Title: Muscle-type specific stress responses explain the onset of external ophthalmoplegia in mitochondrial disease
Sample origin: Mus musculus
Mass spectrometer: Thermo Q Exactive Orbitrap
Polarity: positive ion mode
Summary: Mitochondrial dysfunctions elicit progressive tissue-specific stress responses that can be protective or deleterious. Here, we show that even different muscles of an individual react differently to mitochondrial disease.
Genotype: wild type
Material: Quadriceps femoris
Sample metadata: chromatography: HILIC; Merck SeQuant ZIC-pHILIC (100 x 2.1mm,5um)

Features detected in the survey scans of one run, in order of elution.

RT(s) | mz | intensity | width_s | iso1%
426 | 190.107 | 2.5e6 | 21 | 10
426 | 213.123 | 2.3e6 | 37 | 12
426 | 141.084 | 2.3e6 | 5 | -
426 | 234.077 | 2.3e6 | 50 | -
426 | 239.139 | 2.1e6 | 77 | -
426 | 273.048 | 2.1e6 | 16 | -
426 | 186.074 | 1.8e6 | 17 | -
426 | 182.102 | 1.6e6 | 8 | -
426 | 270.085 | 1.4e6 | 10 | -
426 | 56.050 | 8.9e5 | 8 | -
426 | 87.026 | 8.6e5 | 6 | -
426 | 159.028 | 8.4e5 | 15 | -
426 | 146.081 | 8.4e5 | 24 | -
426 | 85.028 | 7.2e5 | 7 | -
426 | 181.010 | 7.2e5 | 10 | -
426 | 61.011 | 7.1e5 | 10 | -
426 | 193.144 | 7.0e5 | 27 | -
426 | 231.160 | 6.9e5 | 17 | -
426 | 102.055 | 6.6e5 | 8 | -
426 | 229.143 | 6.2e5 | 57 | -
426 | 103.050 | 5.3e5 | 7 | -
426 | 163.133 | 5.0e5 | 26 | -
426 | 235.092 | 4.7e5 | 15 | -
426 | 310.176 | 4.3e5 | 26 | -
426 | 165.076 | 4.2e5 | 14 | -
426 | 148.043 | 4.1e5 | 14 | -
426 | 134.031 | 3.9e5 | 13 | -
426 | 172.116 | 3.8e5 | 112 | -
426 | 196.984 | 3.5e5 | 17 | -
426 | 252.119 | 3.0e5 | 12 | -
426 | 234.015 | 2.9e5 | 8 | -
426 | 221.113 | 2.7e5 | 9 | -
426 | 201.087 | 2.5e5 | 10 | -
426 | 209.154 | 2.4e5 | 19 | -
426 | 57.034 | 2.2e5 | 9 | -
426 | 597.106 | 2.1e5 | 15 | -
426 | 57.288 | 2.1e5 | 10 | -
426 | 166.053 | 2.0e5 | 12 | -
426 | 249.988 | 2.0e5 | 15 | -
426 | 67.271 | 1.9e5 | 14 | -
426 | 62.036 | 1.7e5 | 15 | -
426 | 73.028 | 1.6e5 | 15 | -
426 | 67.029 | 1.6e5 | 43 | -
426 | 225.196 | 1.6e5 | 16 | -
427 | 418.139 | 2.2e6 | 14 | 20
427 | 575.125 | 2.0e6 | 16 | 21
427 | 372.151 | 7.5e5 | 21 | 16
427 | 222.125 | 4.1e5 | 14 | -
427 | 382.147 | 3.2e5 | 19 | -
427 | 480.176 | 2.6e5 | 16 | -
427 | 249.147 | 2.5e5 | 22 | -
427 | 292.067 | 2.1e5 | 21 | -
427 | 218.966 | 2.0e5 | 17 | -
427 | 165.089 | 1.8e5 | 8 | -
427 | 442.266 | 1.5e5 | 10 | -
427 | 167.107 | 1.3e5 | 8 | -
429 | 160.062 | 2.8e5 | 9 | -
429 | 361.146 | 2.4e5 | 14 | -
429 | 112.087 | 1.8e5 | 15 | -
429 | 105.037 | 1.4e5 | 8 | -
430 | 136.043 | 2.9e5 | 15 | -
430 | 203.032 | 2.6e5 | 17 | -
430 | 307.026 | 2.4e5 | 15 | -
430 | 345.000 | 2.4e5 | 17 | -
430 | 329.005 | 1.8e5 | 33 | -
430 | 398.166 | 1.4e5 | 7 | -
430 | 182.118 | 1.2e5 | 35 | -
431 | 119.016 | 4.4e5 | 9 | -
431 | 391.026 | 4.2e5 | 19 | -
431 | 202.048 | 3.3e5 | 14 | -
431 | 131.090 | 3.1e5 | 37 | -
431 | 270.145 | 2.6e5 | 15 | -
431 | 354.989 | 2.6e5 | 28 | -
431 | 175.071 | 2.3e5 | 15 | -
431 | 327.008 | 2.0e5 | 37 | -
431 | 216.067 | 1.9e5 | 14 | -
431 | 279.159 | 1.6e5 | 5 | -
432 | 329.026 | 1.9e6 | 20 | 11
432 | 314.146 | 6.3e5 | 19 | -
432 | 352.992 | 6.0e5 | 26 | -
432 | 166.096 | 3.6e5 | 17 | -
432 | 160.043 | 2.3e5 | 16 | -
432 | 128.071 | 1.9e5 | 28 | -
432 | 428.982 | 1.3e5 | 14 | -
432 | 407.000 | 1.3e5 | 10 | -
433 | 86.060 | 3.3e5 | 97 | -
433 | 172.097 | 1.4e5 | 11 | -
433 | 212.085 | 1.3e5 | 10 | -
433 | 327.141 | 1.3e5 | 7 | -
433 | 209.103 | 1.1e5 | 13 | -
434 | 138.055 | 4.6e5 | 5 | -
434 | 384.295 | 1.5e5 | 90 | -
434 | 149.023 | 1.5e5 | 44 | -
434 | 187.037 | 1.2e5 | 8 | -
436 | 74.096 | 2.4e6 | 5 | -
436 | 72.081 | 3.4e5 | 6 | -
436 | 315.158 | 1.2e5 | 25 | -
436 | 120.066 | 9.5e4 | 13 | -
437 | 272.124 | 2.6e5 | 12 | -
438 | 173.042 | 2.4e5 | 13 | -
438 | 136.062 | 1.7e5 | 12 | -
438 | 146.027 | 1.3e5 | 20 | -
438 | 216.123 | 9.8e4 | 7 | -
438 | 227.070 | 9.3e4 | 11 | -
439 | 144.928 | 2.1e6 | 12 | -
439 | 64.016 | 1.6e6 | 14 | 4
439 | 59.061 | 9.0e5 | 20 | -
439 | 74.071 | 4.8e5 | 62 | -
439 | 56.050 | 2.4e5 | 91 | -
439 | 111.055 | 1.2e5 | 22 | -
440 | 174.149 | 2.4e5 | 21 | -
440 | 240.142 | 1.9e5 | 65 | -
440 | 146.926 | 1.9e5 | 25 | -
440 | 189.016 | 1.3e5 | 12 | -
441 | 266.866 | 1.5e5 | 13 | -
441 | 203.139 | 1.2e5 | 19 | -
441 | 199.064 | 9.6e4 | 14 | -
443 | 62.982 | 6.2e5 | 19 | -
444 | 59.061 | 8.1e5 | 7 | -
444 | 116.107 | 7.2e5 | 5 | -
445 | 202.180 | 1.3e6 | 37 | -
445 | 171.028 | 1.4e5 | 12 | -
445 | 313.176 | 1.4e5 | 13 | -
446 | 78.956 | 2.2e6 | 8 | -
446 | 146.060 | 7.6e5 | 6 | 12
446 | 144.081 | 7.2e5 | 14 | 12
446 | 170.060 | 5.8e5 | 13 | 12
446 | 121.040 | 2.1e5 | 12 | -
446 | 182.093 | 2.0e5 | 15 | -
446 | 118.065 | 1.8e5 | 14 | -
446 | 244.129 | 1.1e5 | 15 | -
446 | 205.106 | 1.0e5 | 8 | -
447 | 159.092 | 4.5e5 | 14 | -
447 | 217.107 | 2.7e5 | 81 | -
447 | 156.077 | 1.7e5 | 26 | -
447 | 206.095 | 1.2e5 | 12 | -
447 | 229.095 | 1.1e5 | 12 | -
447 | 130.065 | 1.1e5 | 14 | -
447 | 160.076 | 1.1e5 | 13 | -
447 | 229.134 | 1.1e5 | 9 | -
448 | 265.035 | 6.2e5 | 15 | 10
448 | 249.061 | 2.8e5 | 12 | -
448 | 302.991 | 2.1e5 | 14 | -
448 | 416.185 | 1.2e5 | 13 | -
448 | 227.079 | 1.1e5 | 12 | -
450 | 147.076 | 2.1e5 | 13 | -
450 | 143.073 | 1.8e5 | 8 | -
450 | 146.980 | 1.8e5 | 54 | -
450 | 245.016 | 1.7e5 | 12 | -
450 | 306.264 | 1.1e5 | 71 | -
451 | 287.135 | 1.8e6 | 15 | 13
451 | 298.151 | 6.3e5 | 15 | 17
451 | 243.053 | 5.1e5 | 14 | 16
451 | 182.048 | 4.5e5 | 13 | -
451 | 132.081 | 2.2e5 | 15 | -
451 | 229.062 | 1.2e5 | 61 | -
452 | 471.191 | 8.7e5 | 39 | 21
452 | 286.115 | 6.6e5 | 23 | -
452 | 281.009 | 3.9e5 | 14 | 14
452 | 162.076 | 2.6e5 | 13 | -
452 | 336.159 | 2.5e5 | 36 | -
452 | 218.079 | 1.2e5 | 12 | -
452 | 551.183 | 9.8e4 | 12 | -
452 | 245.161 | 9.2e4 | 12 | -
453 | 223.034 | 9.5e5 | 11 | -
453 | 257.124 | 5.8e5 | 19 | 17
453 | 260.990 | 4.6e5 | 11 | -
453 | 490.186 | 3.7e5 | 16 | 24
453 | 472.175 | 1.9e5 | 14 | -
453 | 261.145 | 1.6e5 | 11 | -
453 | 101.060 | 1.0e5 | 47 | -
453 | 186.113 | 9.1e4 | 21 | -
454 | 239.008 | 7.7e5 | 12 | -
454 | 276.964 | 3.9e5 | 9 | -
454 | 72.081 | 3.5e5 | 14 | -
454 | 164.107 | 1.4e5 | 12 | -
454 | 99.092 | 9.3e4 | 15 | -
456 | 255.145 | 6.7e5 | 21 | -
456 | 140.143 | 5.7e5 | 30 | 15
456 | 246.095 | 4.7e5 | 19 | 12
456 | 200.894 | 3.8e5 | 40 | -
456 | 209.069 | 1.4e5 | 21 | -
456 | 264.067 | 1.3e5 | 21 | -
456 | 192.175 | 1.2e5 | 23 | -
456 | 182.102 | 1.1e5 | 21 | -
456 | 528.141 | 1.0e5 | 9 | -
456 | 181.134 | 1.0e5 | 26 | -
456 | 236.601 | 9.3e4 | 54 | -
456 | 287.118 | 9.2e4 | 16 | -
457 | 64.016 | 1.1e6 | 26 | -
457 | 122.946 | 2.5e5 | 63 | -
457 | 229.173 | 1.2e5 | 33 | -
457 | 236.149 | 1.0e5 | 16 | -
459 | 326.642 | 2.5e5 | 14 | 40
459 | 205.118 | 2.1e5 | 13 | -
459 | 258.108 | 1.4e5 | 16 | -
459 | 256.148 | 1.0e5 | 11 | -
460 | 78.956 | 2.3e6 | 12 | -
460 | 262.069 | 1.7e6 | 21 | -
460 | 82.053 | 1.4e6 | 5 | -
